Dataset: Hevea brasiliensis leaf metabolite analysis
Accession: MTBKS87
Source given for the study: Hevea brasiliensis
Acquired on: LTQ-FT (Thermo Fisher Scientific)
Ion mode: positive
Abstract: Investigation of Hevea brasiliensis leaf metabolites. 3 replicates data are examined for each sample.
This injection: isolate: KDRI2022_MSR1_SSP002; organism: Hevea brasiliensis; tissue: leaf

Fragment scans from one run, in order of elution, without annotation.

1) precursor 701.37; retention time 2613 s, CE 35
347.15,2 365.22,5 421.26,2 539.34,100 540.30,10

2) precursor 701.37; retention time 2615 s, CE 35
365.22,5 421.18,3 539.35,100 540.43,7

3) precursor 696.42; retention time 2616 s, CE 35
245.25,11 263.18,14 337.31,44 355.16,56 373.72,15 424.50,17 425.31,10 499.25,100 516.58,49 517.32,19
521.84,22 562.00,11 563.97,18 570.54,26 583.61,28 635.21,12 637.73,13 649.95,16 661.35,55 667.50,11
678.72,42 679.44,54

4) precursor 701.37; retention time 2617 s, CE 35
365.18,4 421.28,3 539.35,100 540.42,8

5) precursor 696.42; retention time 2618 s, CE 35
243.18,15 327.24,16 337.34,23 355.31,78 374.08,18 388.51,18 480.05,17 499.32,55 516.61,58 577.57,19
594.34,27 609.41,19 611.11,30 624.04,26 628.65,40 649.99,25 651.51,19 652.42,18 661.12,37 678.44,100
679.40,41 682.09,47

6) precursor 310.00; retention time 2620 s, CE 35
174.95,2 177.08,5 180.13,2 202.04,9 203.96,19 208.08,5 209.15,6 210.10,2 211.14,3 218.09,2
239.97,4 244.06,29 245.19,7 246.08,58 247.08,9 267.93,54 282.01,100

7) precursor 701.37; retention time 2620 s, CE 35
365.20,5 421.26,3 539.33,100 540.30,11

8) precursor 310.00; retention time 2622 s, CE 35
175.03,3 177.04,6 201.98,9 203.97,18 208.09,4 209.05,6 210.10,2 211.15,3 225.00,3 240.00,3
244.04,27 245.22,8 246.08,57 247.11,9 267.90,54 281.97,100

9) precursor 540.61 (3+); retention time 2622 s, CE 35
327.26,16 404.82,8 453.55,8 456.27,4 467.17,5 471.89,6 472.86,8 480.23,4 481.95,7 483.05,6
498.24,9 509.45,13 513.26,5 522.24,4 523.22,5 525.05,11 525.98,8 626.36,6 665.98,4 679.93,12
736.40,100 994.58,3

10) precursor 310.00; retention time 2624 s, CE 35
175.10,3 177.05,5 180.07,2 202.05,8 204.02,18 208.08,6 209.08,6 210.11,3 211.14,3 225.04,2
239.96,3 244.03,29 245.09,6 246.04,59 247.09,9 267.93,53 281.94,100

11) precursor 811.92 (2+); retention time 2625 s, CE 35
666.28,16 667.09,12 680.28,59 681.02,35 722.84,15 723.55,11 728.27,7 736.76,96 737.48,100 788.67,29
793.78,12 794.53,8 802.26,11 995.48,5 1065.46,5 1066.49,9 1067.52,6 1164.54,12 1165.53,21 1166.49,15
1222.62,8 1223.56,7

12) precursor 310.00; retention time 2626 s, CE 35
175.10,3 176.94,5 202.05,10 203.96,18 208.07,4 209.10,6 210.10,2 211.16,4 239.98,3 244.05,28
245.12,6 246.06,56 247.07,8 267.90,58 282.06,100

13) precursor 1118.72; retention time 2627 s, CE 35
583.20,46 614.53,19 665.99,34 722.68,18 762.55,13 769.07,23 791.62,24 824.39,18 846.71,37 913.84,19
935.04,38 950.78,35 957.41,23 962.67,23 982.16,13 1043.08,12 1049.55,16 1050.31,100 1100.53,52

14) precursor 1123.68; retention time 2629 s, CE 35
863.40,3 994.59,7 1037.65,4 1065.63,100 1066.69,4 1095.65,4 1105.65,26

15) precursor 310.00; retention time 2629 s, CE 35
174.99,3 177.09,5 180.11,2 202.00,9 204.10,19 208.08,5 209.10,6 210.10,3 211.15,3 225.00,3
240.09,2 244.04,29 245.22,7 246.06,55 247.07,8 267.89,52 282.00,100

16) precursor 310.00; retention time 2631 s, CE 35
174.96,4 177.06,5 180.12,3 202.07,10 204.00,18 208.10,5 209.08,6 210.10,2 211.09,2 225.04,2
240.03,4 244.05,27 245.25,9 246.06,58 247.15,9 267.91,56 281.99,100

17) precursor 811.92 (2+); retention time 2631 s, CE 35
666.29,15 666.99,10 680.29,55 681.02,33 722.84,15 723.59,10 728.17,7 736.82,100 737.53,72 788.31,15
789.03,19 793.72,12 794.60,6 802.30,12 1065.52,5 1066.52,10 1067.52,5 1164.57,10 1165.55,21 1166.55,13
1222.61,8 1223.61,5

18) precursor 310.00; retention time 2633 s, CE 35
175.01,2 176.99,6 180.11,3 201.99,9 204.07,18 208.09,5 209.14,6 210.16,3 211.18,3 239.97,3
244.04,27 245.23,8 246.06,56 247.17,8 267.90,54 282.03,100

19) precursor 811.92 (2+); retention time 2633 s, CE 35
666.26,14 667.00,14 680.23,49 680.97,45 723.08,24 728.21,8 736.77,87 737.49,100 788.40,10 789.04,25
793.79,9 794.44,6 802.26,9 995.53,5 1065.47,5 1066.47,9 1067.58,8 1164.52,9 1165.54,21 1166.53,17
1222.63,8 1223.60,7

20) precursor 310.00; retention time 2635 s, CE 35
175.00,3 176.93,5 201.99,10 204.01,18 208.10,5 209.08,6 210.09,3 211.13,3 225.01,2 240.06,3
244.06,28 245.09,6 246.07,53 247.12,9 267.95,52 282.01,100

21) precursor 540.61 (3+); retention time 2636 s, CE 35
327.27,22 362.90,5 375.18,5 404.88,10 440.42,17 456.48,10 458.12,5 472.65,16 489.21,5 495.09,6
497.57,5 505.99,7 510.24,5 522.46,9 523.27,34 525.85,7 527.31,14 562.25,5 582.90,9 655.21,7
736.49,100 817.47,5

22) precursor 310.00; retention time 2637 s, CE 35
175.06,3 177.05,5 202.00,9 204.09,18 208.07,4 209.10,6 210.17,2 211.17,3 239.99,3 244.06,26
245.16,7 246.06,54 247.05,7 267.92,51 281.98,100

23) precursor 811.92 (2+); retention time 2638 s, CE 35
666.28,13 667.02,10 680.27,53 681.01,34 723.09,20 728.55,7 736.83,100 737.55,73 788.67,30 789.59,5
793.74,10 794.57,5 802.26,10 995.47,5 1065.58,4 1066.53,8 1067.46,4 1164.50,8 1165.50,21 1166.52,13
1222.57,9 1223.61,5

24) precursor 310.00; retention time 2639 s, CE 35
175.06,3 177.06,6 201.97,10 204.03,19 208.10,5 209.07,5 210.12,2 211.11,4 240.07,2 244.04,29
245.06,5 246.06,59 247.07,8 267.94,53 281.97,100

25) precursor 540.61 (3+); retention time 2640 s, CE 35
327.29,64 329.18,18 336.89,18 354.60,11 365.15,16 404.75,34 405.86,12 407.41,10 440.52,15 472.45,42
474.67,12 481.00,10 481.76,11 482.98,13 491.36,23 495.44,25 496.90,12 523.14,21 728.57,14 736.41,100
808.65,11 872.51,10

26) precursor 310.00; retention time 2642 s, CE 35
175.03,3 177.01,6 201.96,9 203.97,20 208.09,5 209.11,5 210.12,3 211.14,3 225.05,2 239.99,3
244.07,29 245.13,7 246.08,58 247.08,7 267.93,52 282.00,100

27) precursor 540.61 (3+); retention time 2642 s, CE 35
482.26,2 483.74,2 491.59,16 496.41,3 497.79,7 506.09,4 509.77,10 523.25,5 524.95,2 525.95,3
679.81,3 680.44,3 736.63,100 737.55,4

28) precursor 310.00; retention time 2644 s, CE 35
174.94,3 177.06,6 180.10,2 201.96,9 204.10,15 208.07,4 209.09,6 210.08,2 211.04,3 224.88,2
239.94,3 244.06,28 245.10,6 246.03,56 247.03,8 267.90,53 281.98,100

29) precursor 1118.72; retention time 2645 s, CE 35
339.18,11 632.64,11 647.42,23 759.53,22 843.42,37 856.47,17 893.68,52 902.61,13 939.74,63 944.44,11
959.80,100 971.32,29 989.23,20 1004.59,18 1031.52,44 1118.42,10

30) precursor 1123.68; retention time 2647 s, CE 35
863.43,2 994.57,8 1037.62,4 1065.62,100 1066.62,4 1095.59,3 1105.66,24

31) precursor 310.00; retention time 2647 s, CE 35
175.08,3 177.01,6 202.05,10 204.04,19 208.10,4 209.14,6 210.10,2 211.05,3 225.07,2 239.90,3
244.04,31 245.21,8 246.06,56 247.13,8 267.92,58 282.02,100

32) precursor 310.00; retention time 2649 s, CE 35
175.00,4 177.09,5 202.05,10 203.98,17 208.08,5 209.11,5 211.14,3 224.98,2 240.04,3 244.03,30
245.24,7 246.07,57 247.11,8 267.90,57 281.99,100

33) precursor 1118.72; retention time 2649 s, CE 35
607.26,19 617.27,25 678.17,28 679.04,29 717.55,100 828.45,79 1048.79,27 1050.44,31 1074.64,77 1084.75,50
1087.10,52 1100.60,22

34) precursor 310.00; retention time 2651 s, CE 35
175.06,3 176.98,6 180.07,2 202.06,10 204.02,18 208.10,5 209.08,6 210.10,2 211.14,3 225.02,2
240.03,3 244.04,29 245.21,9 246.06,58 247.16,9 267.89,56 282.01,100

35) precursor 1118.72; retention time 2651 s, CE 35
402.16,13 439.94,12 478.45,11 554.61,11 836.72,46 921.68,8 932.19,15 974.59,57 1004.51,11 1007.62,24
1008.97,9 1029.40,22 1060.54,100 1082.43,32 1084.15,10 1095.19,8 1100.80,44

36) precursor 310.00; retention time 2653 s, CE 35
174.94,3 176.99,6 180.08,2 201.96,10 204.06,19 208.09,5 209.08,6 210.09,3 211.05,3 225.05,2
240.09,3 244.06,30 245.19,7 246.06,58 247.14,8 267.93,55 281.99,100

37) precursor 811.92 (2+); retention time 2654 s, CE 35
666.31,10 667.06,4 680.29,37 680.92,15 681.54,4 722.89,9 723.60,5 728.23,6 737.01,100 738.02,8
788.61,18 793.72,7 794.51,3 802.22,7 995.49,3 1065.55,3 1066.52,5 1164.52,6 1165.56,15 1166.52,7
1222.57,6 1223.54,3

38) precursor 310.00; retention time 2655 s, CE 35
175.07,3 176.99,6 180.04,2 201.99,10 203.97,18 208.07,5 209.06,6 210.12,3 211.16,3 225.07,2
240.03,3 244.06,29 245.20,7 246.05,54 247.14,7 267.93,52 281.99,100

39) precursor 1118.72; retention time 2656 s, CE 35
352.11,17 515.31,68 814.14,76 818.87,19 827.16,12 844.89,37 967.17,25 995.73,58 1047.67,27 1059.56,74
1060.26,100 1083.51,45 1086.87,64 1094.54,13 1097.96,87 1100.86,21

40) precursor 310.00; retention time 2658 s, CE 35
175.00,3 177.05,5 180.11,2 202.06,10 203.95,19 208.11,4 209.09,6 210.07,2 211.14,3 225.01,2
239.98,3 244.05,28 245.20,7 246.08,57 247.08,9 267.90,58 282.01,100

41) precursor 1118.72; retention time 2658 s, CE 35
459.52,42 541.08,14 761.21,82 770.36,16 930.71,100 939.11,16 1015.47,51 1016.98,65 1030.18,19 1031.36,50
1046.64,38 1054.33,33 1061.38,77 1069.26,91 1071.77,26 1078.06,28 1087.01,58 1100.73,15

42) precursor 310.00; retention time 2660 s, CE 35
175.01,3 177.06,5 201.99,9 203.99,17 208.08,5 209.10,7 210.14,3 211.14,3 240.00,3 244.06,27
245.06,6 246.05,56 247.14,9 267.94,58 282.02,100

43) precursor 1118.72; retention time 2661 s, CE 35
666.11,48 726.91,43 802.38,24 815.29,17 919.65,14 934.41,25 962.35,48 1029.94,17 1050.81,13 1074.78,12
1082.82,100 1090.24,36 1091.67,62 1100.42,48 1102.88,32

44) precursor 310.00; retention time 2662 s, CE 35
175.01,3 177.08,6 180.06,3 202.00,11 203.97,20 208.06,5 209.11,7 210.10,3 211.09,3 225.00,2
240.06,2 244.05,31 245.20,9 246.07,56 247.14,9 267.92,56 281.98,100

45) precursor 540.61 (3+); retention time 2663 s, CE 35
327.21,54 404.77,7 449.09,7 472.24,17 472.87,36 473.60,11 481.94,19 483.04,14 485.41,6 491.13,22
494.07,7 495.53,9 498.34,6 509.79,18 513.51,12 522.02,11 523.07,28 530.79,5 728.06,7 736.34,100
736.94,22 828.38,7

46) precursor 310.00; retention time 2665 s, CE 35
175.01,3 176.97,6 180.11,2 202.02,9 203.98,20 208.08,4 209.10,6 210.09,3 211.16,4 224.96,3
240.01,3 244.06,30 245.19,7 246.07,56 247.07,9 267.90,53 282.02,100

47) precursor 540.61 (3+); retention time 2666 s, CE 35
309.35,4 313.92,3 327.20,29 332.29,4 349.93,3 379.12,5 404.77,4 439.77,5 472.92,8 491.08,8
494.37,5 505.84,8 509.89,14 512.32,4 522.33,15 523.25,9 525.95,3 620.15,4 679.68,5 736.32,100
737.06,22 808.49,3

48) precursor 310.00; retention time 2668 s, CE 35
175.08,3 177.03,6 180.08,2 201.97,10 203.98,19 208.09,5 209.07,7 210.13,3 211.08,3 225.04,2
240.00,3 244.07,29 245.20,7 246.04,59 247.12,9 267.95,57 282.02,100

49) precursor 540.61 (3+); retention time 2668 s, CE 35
327.23,15 340.77,3 405.15,7 448.96,5 472.68,19 491.39,8 495.42,4 497.33,4 509.66,12 522.17,5
523.22,15 527.63,4 531.05,7 582.88,5 666.14,4 679.85,6 725.56,5 736.41,100 784.87,6 808.33,5
1221.46,7 1222.09,4

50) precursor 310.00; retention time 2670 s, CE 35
175.00,2 177.07,6 202.06,10 204.10,19 208.07,4 209.10,5 210.07,3 211.17,3 224.97,3 240.01,3
244.05,29 245.18,7 246.07,53 247.14,8 267.93,53 282.01,100

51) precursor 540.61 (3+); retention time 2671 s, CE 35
327.27,10 379.15,6 404.67,4 413.13,2 414.93,3 457.29,3 472.47,18 473.10,9 480.64,7 482.80,10
491.38,8 493.91,4 496.82,4 497.75,8 504.94,3 509.63,12 523.06,16 525.94,8 532.62,3 680.79,6
736.45,100

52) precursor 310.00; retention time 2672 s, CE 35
174.98,3 177.08,6 180.11,3 201.98,10 204.01,20 208.12,4 209.07,6 210.08,2 211.13,4 224.92,2
239.94,3 244.07,31 245.16,7 246.08,59 247.10,8 267.96,58 282.02,100

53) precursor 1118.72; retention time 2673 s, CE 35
543.46,75 723.22,64 731.11,38 758.10,23 773.57,47 815.40,26 818.52,64 893.02,69 1002.69,45 1008.44,100
1047.43,40 1049.82,60 1057.84,40 1077.37,78 1085.81,44 1101.36,49 1103.24,55 1118.90,100

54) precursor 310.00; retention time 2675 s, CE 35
174.98,3 177.02,6 180.14,2 201.98,9 204.04,19 208.07,5 209.11,7 210.06,3 211.14,4 224.97,2
239.95,3 244.06,31 245.19,7 246.06,57 247.05,7 267.93,56 281.98,100

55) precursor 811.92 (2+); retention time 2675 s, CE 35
666.26,14 667.01,14 680.26,44 681.00,50 722.76,10 723.53,20 728.66,8 736.74,75 737.42,100 738.04,25
788.86,35 794.05,19 795.03,5 802.29,7 1066.47,9 1067.50,7 1164.48,9 1165.53,19 1166.53,18 1221.63,4
1222.56,9 1223.56,8

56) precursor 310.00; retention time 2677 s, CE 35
175.00,3 176.98,5 180.02,2 201.98,9 203.97,19 208.10,5 209.18,6 210.19,2 211.08,3 240.02,3
244.06,28 245.19,6 246.07,56 247.13,9 267.93,51 281.99,100

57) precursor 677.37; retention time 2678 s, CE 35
347.12,3 365.10,6 421.27,4 515.38,100 516.35,9

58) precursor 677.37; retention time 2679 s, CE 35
365.14,6 421.19,3 515.38,100 516.36,8

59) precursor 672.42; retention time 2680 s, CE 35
296.98,8 313.45,26 331.02,68 444.37,7 459.14,35 475.30,47 491.40,11 492.72,57 507.64,10 525.57,6
535.48,10 536.43,6 558.38,12 559.41,100 576.16,7 586.43,10 613.36,23 637.25,33 649.76,13 654.54,94
655.37,15 656.77,6

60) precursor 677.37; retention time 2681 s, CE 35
347.22,2 365.12,6 421.17,2 515.36,100 516.36,8

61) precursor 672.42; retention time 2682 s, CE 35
313.08,41 331.02,59 389.45,11 395.13,18 459.20,59 465.54,19 475.40,71 492.73,58 506.86,12 508.86,12
558.63,48 559.48,97 560.63,39 594.24,12 600.86,32 613.48,60 636.52,17 637.34,91 644.83,15 645.68,18
654.66,100 655.52,24

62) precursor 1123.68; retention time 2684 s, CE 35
863.52,2 994.57,7 1037.65,4 1065.62,100 1066.71,4 1095.66,3 1105.66,24

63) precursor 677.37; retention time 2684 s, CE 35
347.14,2 365.16,6 421.19,3 515.36,100 516.32,7
